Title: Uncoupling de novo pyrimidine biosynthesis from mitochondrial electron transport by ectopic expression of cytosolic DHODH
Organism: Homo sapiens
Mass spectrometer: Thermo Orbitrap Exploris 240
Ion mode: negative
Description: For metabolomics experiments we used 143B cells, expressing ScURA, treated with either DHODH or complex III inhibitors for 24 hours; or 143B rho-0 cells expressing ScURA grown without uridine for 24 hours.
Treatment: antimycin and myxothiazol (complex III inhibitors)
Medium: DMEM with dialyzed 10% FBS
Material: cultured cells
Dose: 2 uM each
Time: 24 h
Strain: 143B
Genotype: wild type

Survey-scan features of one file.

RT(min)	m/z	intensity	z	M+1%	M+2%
7.16	785.668	1.3e5	-	-	-
7.16	659.332	1.2e5	-	-	-
7.16	129.039	1.1e5	-	-	-
7.16	194.989	9.1e4	-	-	-
7.16	163.986	7.3e4	-	-	-
7.17	319.241	1.5e6	1	21	42
7.17	74.940	1.3e6	-	-	-
7.17	142.973	1.2e6	-	-	-
7.17	87.009	1.1e6	1	6	-
7.17	293.207	5.3e5	-	-	-
7.17	328.484	2.7e5	-	-	-
7.17	303.980	2.7e5	-	-	-
7.17	301.983	2.6e5	-	-	-
7.17	246.982	2.3e5	-	-	-
7.17	123.949	1.8e5	-	-	-
7.17	597.494	1.5e5	-	-	-
7.17	108.920	1.5e5	-	-	-
7.17	344.978	1.5e5	-	-	-
7.17	819.673	1.1e5	-	-	-
7.17	782.007	9.7e4	-	-	-
7.19	168.989	6.9e5	-	-	-
7.19	84.991	6.4e5	-	-	-
7.19	102.020	3.8e5	-	-	-
7.19	248.979	3.0e5	-	-	-
7.19	129.019	3.0e5	-	-	-
7.19	491.488	2.2e5	-	-	-
7.19	394.975	2.0e5	-	-	-
7.19	409.985	1.9e5	-	-	-
7.19	364.118	1.7e5	-	-	-
7.19	490.489	1.6e5	-	-	-
7.19	327.486	1.5e5	-	-	-
7.19	498.990	1.3e5	-	-	-
7.19	818.341	1.1e5	-	-	-
7.20	164.840	1.7e6	-	-	-
7.20	162.843	1.6e6	-	-	-
7.20	68.996	1.3e6	-	-	-
7.20	118.993	7.6e5	-	-	-
7.20	166.835	6.1e5	-	-	-
7.20	165.837	3.6e5	-	-	-
7.20	166.837	3.4e5	-	-	-
7.20	305.189	3.0e5	-	-	-
7.20	318.980	2.9e5	-	-	-
7.20	168.832	2.5e5	-	-	-
7.20	418.112	1.8e5	-	-	-
7.20	377.085	1.5e5	-	-	-
7.20	132.030	1.5e5	-	-	-
7.20	125.001	1.2e5	-	-	-
7.20	145.014	1.1e5	-	-	-
7.22	162.982	2.1e6	-	-	-
7.22	74.025	1.6e6	-	-	-
7.22	291.210	1.6e6	1	21	-
7.22	87.009	1.5e6	-	-	-
7.22	154.028	1.3e6	-	-	-
7.22	131.035	1.1e6	1	9	-
7.22	97.973	7.0e5	-	-	-
7.22	217.023	6.6e5	-	-	-
7.22	217.024	4.8e5	-	-	-
7.22	212.979	3.7e5	-	-	-
7.22	103.999	3.2e5	-	-	-
7.22	103.004	3.2e5	-	-	-
7.22	105.019	2.4e5	-	-	-
7.22	328.169	2.2e5	-	-	-
7.23	245.043	7.8e5	-	-	-
7.23	84.009	5.0e5	-	-	-
7.23	231.099	4.8e5	-	-	-
7.23	245.924	4.7e5	-	-	-
7.23	96.972	4.5e5	-	-	-
7.23	226.864	4.3e5	-	-	-
7.23	178.977	3.9e5	-	-	-
7.23	347.074	3.5e5	-	-	-
7.23	247.921	2.6e5	-	-	-
7.23	247.040	2.2e5	-	-	-
7.23	158.082	2.1e5	-	-	-
7.23	230.986	1.5e5	-	-	-
7.23	144.030	1.0e5	-	-	-
7.23	317.225	9.6e4	-	-	-
7.25	171.006	1.9e6	-	-	-
7.25	88.004	1.9e6	-	-	-
7.25	549.175	1.4e6	1	21	29
7.25	329.006	7.5e5	-	-	-
7.25	350.030	5.8e5	-	-	-
7.25	607.133	4.3e5	-	-	-
7.25	165.041	4.3e5	-	-	-
7.25	331.002	4.3e5	-	-	-
7.25	161.057	4.1e5	-	-	-
7.25	352.027	3.8e5	-	-	-
7.25	362.969	3.7e5	-	-	-
7.25	116.035	3.6e5	-	-	-
7.25	260.980	3.3e5	-	-	-
7.25	806.278	2.9e5	-	-	-
7.25	294.064	1.6e5	-	-	-
7.26	72.993	3.7e5	-	-	-
7.26	678.689	3.1e5	-	-	-
7.26	173.082	2.9e5	-	-	-
7.26	609.131	2.8e5	-	-	-
7.26	99.045	2.2e5	-	-	-
7.26	187.098	2.2e5	-	-	-
7.26	157.051	2.1e5	-	-	-
7.26	147.030	1.6e5	-	-	-
7.28	367.105	1.3e6	-	-	-
7.28	179.056	1.2e6	-	-	-
7.28	729.239	7.6e5	1	24	-
7.28	185.118	5.6e5	-	-	-
7.28	297.244	4.6e5	-	-	-
7.28	472.135	3.7e5	-	-	-
7.28	134.895	3.3e5	-	-	-
7.28	90.028	2.4e5	-	-	-
7.28	159.066	2.4e5	-	-	-
7.28	187.061	2.3e5	-	-	-
7.28	78.959	1.7e5	-	-	-
7.28	100.971	1.6e5	-	-	-
7.28	233.043	1.4e5	-	-	-
7.30	269.212	1.0e6	1	25	-
7.30	197.022	7.2e5	-	-	-
7.30	366.108	4.0e5	-	-	-
7.30	185.082	3.0e5	-	-	-
7.30	213.186	2.4e5	-	-	-
7.30	169.087	2.0e5	-	-	-
7.30	354.072	1.5e5	-	-	-
7.31	256.096	9.2e5	-	-	-
7.31	129.056	6.6e5	-	-	-
7.31	328.117	4.9e5	-	-	-
7.31	145.051	4.5e5	-	-	-
7.31	316.116	3.8e5	-	-	-
7.31	417.187	3.4e5	-	-	-
7.31	176.010	2.3e5	-	-	-
7.31	121.030	1.7e5	-	-	-
7.31	293.176	1.4e5	-	-	-
7.31	173.118	1.4e5	-	-	-
7.33	436.158	7.9e5	-	-	-
7.33	171.139	5.0e5	-	-	-
7.33	281.249	4.8e5	-	-	-
7.33	375.153	3.0e5	-	-	-
7.33	83.014	1.8e5	-	-	-
7.33	226.049	1.6e5	-	-	-
7.33	241.072	1.2e5	-	-	-
7.34	101.024	1.6e6	-	-	-
7.34	381.110	1.2e6	-	-	-
7.34	166.054	5.9e5	-	-	-
7.34	460.106	4.6e5	-	-	-
7.34	199.134	4.3e5	-	-	-
7.34	165.019	4.2e5	-	-	-
7.34	275.054	2.9e5	-	-	-
7.34	181.966	2.8e5	-	-	-
7.34	114.020	2.3e5	-	-	-
7.34	293.010	2.3e5	-	-	-
7.34	126.003	2.3e5	-	-	-
7.34	307.115	2.1e5	-	-	-
7.36	75.009	1.4e6	-	-	-
7.36	171.103	7.5e5	-	-	-
7.36	282.065	4.7e5	-	-	-
7.36	199.098	2.7e5	-	-	-
7.36	149.046	2.1e5	-	-	-
7.36	173.046	2.0e5	-	-	-
7.36	228.205	2.0e5	-	-	-
7.37	113.024	1.4e6	-	-	-
7.37	161.046	8.5e5	-	-	-
7.37	304.071	7.5e5	-	-	-
7.37	253.217	7.0e5	1	25	-
7.37	227.202	6.8e5	-	-	-
7.37	277.033	3.5e5	-	-	-
7.37	331.555	3.5e5	-	-	-
7.37	277.051	2.7e5	-	-	-
7.37	130.062	1.9e5	-	-	-
7.39	359.119	1.4e6	1	16	-
7.39	119.035	6.5e5	-	-	-
7.39	143.035	6.5e5	-	-	-
7.39	547.168	3.7e5	-	-	-
7.39	271.228	2.9e5	-	-	-
7.39	114.056	2.5e5	-	-	-
7.39	130.051	2.3e5	-	-	-
7.39	249.109	2.2e5	-	-	-
7.39	787.116	2.1e5	-	-	-
7.39	368.108	2.0e5	-	-	-
7.39	125.024	1.8e5	-	-	-
7.39	221.082	1.8e5	-	-	-
7.39	299.259	1.4e5	-	-	-
7.40	101.024	1.9e6	-	-	-
7.40	402.164	7.7e5	-	-	-
7.40	174.957	6.1e5	-	-	-
7.40	85.030	4.2e5	-	-	-
7.40	421.586	3.5e5	-	-	-
7.40	269.249	3.4e5	-	-	-
7.40	170.997	1.9e5	-	-	-
7.40	383.100	1.8e5	-	-	-
7.40	141.017	1.5e5	-	-	-
7.42	431.091	6.3e5	-	-	-
7.42	243.028	6.0e5	-	-	-
7.42	203.021	5.8e5	-	-	-
7.42	842.165	5.7e5	1	42	-
7.42	143.071	3.7e5	-	-	-
7.42	255.224	3.1e5	-	-	-
7.42	87.045	2.6e5	-	-	-
7.42	205.018	2.5e5	-	-	-
7.42	752.133	2.4e5	-	-	-
7.42	130.087	2.4e5	-	-	-
7.42	674.100	1.7e5	-	-	-
7.42	326.123	1.4e5	-	-	-
7.43	188.068	4.4e5	-	-	-
7.43	698.079	3.9e5	-	-	-
